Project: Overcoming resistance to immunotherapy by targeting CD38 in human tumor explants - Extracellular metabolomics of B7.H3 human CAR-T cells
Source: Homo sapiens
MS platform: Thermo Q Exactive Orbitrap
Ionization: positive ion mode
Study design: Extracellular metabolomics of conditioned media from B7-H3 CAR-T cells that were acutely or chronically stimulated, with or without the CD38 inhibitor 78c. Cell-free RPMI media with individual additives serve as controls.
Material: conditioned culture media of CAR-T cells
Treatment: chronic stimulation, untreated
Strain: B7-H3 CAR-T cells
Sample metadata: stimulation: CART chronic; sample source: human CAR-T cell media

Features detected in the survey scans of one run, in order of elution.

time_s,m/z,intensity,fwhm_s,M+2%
921,104.071,2.3e6,153,-
921,116.071,1.4e6,121,-
921,120.066,5.2e5,172,-
922,171.113,3.0e6,192,-
922,392.288,3.3e5,203,-
924,166.071,3.3e5,117,-
925,257.933,9.5e5,20,-
925,262.888,4.5e5,20,-
940,284.197,4.4e5,154,-
950,156.077,3.1e6,5,-
963,156.077,3.2e6,7,-
964,128.107,3.8e5,194,-
965,367.182,1.5e6,68,-
966,156.077,3.2e6,71,-
967,114.091,1.9e6,183,-
967,168.138,5.2e5,190,-
967,133.105,4.7e5,175,-
976,151.601,1.7e6,17,-
983,322.910,3.2e5,172,-
985,176.103,3.9e5,26,-
1004,172.133,2.4e6,51,-
1004,88.076,1.2e6,192,-
1004,152.047,6.0e5,195,-
1004,109.101,4.3e5,197,-
1004,176.092,4.1e5,168,-
1004,292.142,3.5e5,179,-
1014,163.071,1.7e6,26,-
1015,214.091,5.4e5,200,-
1015,194.085,4.3e5,194,-
1022,172.133,2.4e6,28,-
1022,130.159,1.7e6,212,-
1023,300.645,5.9e5,181,-
1026,143.040,1.0e6,158,-
1032,290.123,1.6e6,164,-
1032,374.904,4.1e5,92,-
1038,135.077,6.2e5,19,-
1038,74.097,6.2e5,196,-
1038,148.061,4.9e5,91,-
1038,105.066,4.1e5,21,-
1038,119.040,3.3e5,125,-
1044,544.247,6.8e5,22,-
1046,194.115,1.2e6,12,-
1047,582.273,1.5e6,16,-
1047,526.236,1.2e6,23,-
1047,144.928,7.7e5,54,-
1047,140.972,5.2e5,18,-
1047,180.964,4.7e5,24,-
1048,130.958,2.4e6,5,-
1049,128.965,4.4e5,5,-
1050,234.077,1.5e6,32,-
1053,128.914,1.5e6,7,-
1053,128.937,7.7e5,3,-
1054,212.033,5.8e5,34,-
1054,634.850,5.1e5,27,-
1056,234.908,1.6e6,32,-
1056,274.898,1.4e6,9,-
1056,771.784,1.0e6,23,-
1057,709.784,7.2e5,22,-
1057,235.013,5.4e5,30,-
1058,170.950,8.7e5,31,-
1058,854.294,7.3e5,21,-
1058,465.886,7.1e5,29,-
1058,104.008,6.2e5,32,-
1058,381.904,4.4e5,33,-
1058,697.322,4.0e5,10,-
1060,128.915,1.6e6,25,-
1060,234.823,4.6e5,23,-
1060,82.089,3.3e5,24,-
1060,274.790,3.3e5,23,-
1061,242.284,3.3e6,27,-
1061,778.830,2.2e6,25,-
1061,603.820,1.3e6,17,-
1061,758.820,1.3e6,17,-
1061,581.838,1.2e6,23,-
1061,633.850,9.0e5,26,-
1061,638.797,5.4e5,18,-
1061,959.757,5.1e5,23,-
1061,889.747,4.8e5,22,-
1061,75.201,4.1e5,25,-
1061,84.964,3.5e5,30,-
1061,886.803,3.4e5,9,-
1062,742.757,3.2e6,23,-
1062,844.775,3.1e6,24,-
1062,105.042,2.4e6,22,-
1062,791.794,2.2e6,22,-
1062,464.859,2.2e6,25,-
1062,811.803,2.1e6,23,-
1062,696.821,1.9e6,23,-
1062,665.820,1.7e6,18,-
1062,718.802,1.7e6,17,-
1062,541.820,1.5e6,21,-
1062,895.785,1.5e6,18,-
1062,866.758,1.4e6,18,-
1062,623.829,1.3e6,21,-
1062,625.787,1.2e6,14,-
1062,813.775,1.2e6,16,-
1062,855.765,1.2e6,19,-
1062,910.723,1.1e6,22,-
1062,687.802,1.1e6,23,-
1062,862.811,9.6e5,19,-
1062,937.776,9.6e5,13,-
1062,292.921,8.4e5,27,-
1062,824.765,8.4e5,25,-
1062,751.774,7.8e5,17,-
1062,711.756,7.6e5,26,-
1062,793.766,7.4e5,22,-
1062,466.842,7.3e5,24,-
1062,897.757,7.2e5,22,-
1062,700.797,6.0e5,24,-
1062,865.286,6.0e5,19,-
1062,834.286,5.3e5,18,-
1062,442.875,4.9e5,15,-
1062,248.931,4.9e5,31,-
1062,827.742,4.1e5,17,-
1062,837.725,4.0e5,8,-
1062,77.642,3.2e5,19,-
1063,968.776,2.5e6,26,-
1063,853.794,2.0e6,23,-
1063,875.776,1.6e6,18,-
1063,932.704,1.3e6,23,-
1063,612.838,1.2e6,22,-
1063,870.702,1.1e6,18,-
1063,954.685,1.1e6,25,-
1063,499.828,9.7e5,24,-
1063,946.793,9.2e5,27,-
1063,848.721,8.9e5,7,-
1063,645.811,8.4e5,15,-
1063,320.904,7.9e5,25,-
1063,792.294,6.1e5,11,-
1063,678.814,5.1e5,27,-
1063,435.855,4.8e5,31,-
1063,919.739,4.8e5,11,-
1063,466.888,4.4e5,29,-
1063,918.769,4.0e5,11,-
1063,360.896,3.9e5,26,-
1064,928.759,3.1e6,24,-
1064,234.905,1.6e6,32,-
1064,643.839,1.5e6,22,-
1064,886.765,1.3e6,16,-
1064,234.928,1.3e6,27,-
1064,519.839,1.2e6,14,-
1064,729.793,1.1e6,22,-
1064,550.838,1.0e6,13,-
1064,866.726,9.8e5,26,-
1064,561.829,9.0e5,24,-
1064,601.847,8.4e5,23,-
1064,128.965,7.9e5,18,-
1064,926.784,6.6e5,25,-
1064,822.742,5.4e5,17,-
1064,803.286,5.4e5,8,-
1064,802.817,5.1e5,25,-
1064,708.312,5.1e5,18,-
1064,292.876,5.1e5,22,-
1064,750.303,4.3e5,15,-
1064,72.758,4.3e5,27,-
1064,666.322,4.1e5,15,-
1064,423.880,4.0e5,29,-
1064,77.642,3.6e5,15,-
1064,72.757,3.4e5,26,-
1064,79.647,3.4e5,22,-
1064,896.286,3.3e5,13,-
1064,938.276,3.2e5,10,-
1065,864.785,2.5e6,21,-
1065,128.992,1.7e6,9,-
1065,802.784,1.5e6,22,-
1065,583.811,7.5e5,16,-
1065,243.288,6.4e5,27,-
1065,888.739,6.2e5,11,-
1065,979.766,5.9e5,15,-
1065,686.330,5.0e5,15,-
1065,209.973,4.5e5,36,-
1065,275.031,4.1e5,25,-
1065,559.856,3.8e5,13,-
1065,70.754,3.7e5,24,-
1065,234.819,3.4e5,9,-
1067,610.865,3.0e6,27,-
1067,780.803,2.3e6,21,-
1067,749.802,1.9e6,21,-
1067,727.821,1.8e6,24,-
1067,358.918,1.3e6,29,-
1067,319.903,1.3e6,29,-
1067,128.969,1.0e6,10,-
1067,539.847,1.0e6,19,-
1067,554.815,9.4e5,27,-
1067,728.321,6.9e5,7,-
1067,823.295,6.5e5,22,-
1067,532.834,6.5e5,18,-
1067,765.741,5.3e5,23,-
1067,773.755,5.1e5,15,-
1067,528.888,4.1e5,30,-
1067,70.315,3.4e5,26,-
1068,769.811,2.2e6,23,-
1068,685.829,1.8e6,18,-
1068,707.811,1.7e6,24,-
1068,917.768,1.5e6,18,-
1068,950.739,1.3e6,22,-
1068,677.814,1.2e6,25,-
1068,990.758,1.2e6,27,-
1068,948.766,1.0e6,15,-
1068,699.796,1.0e6,23,-
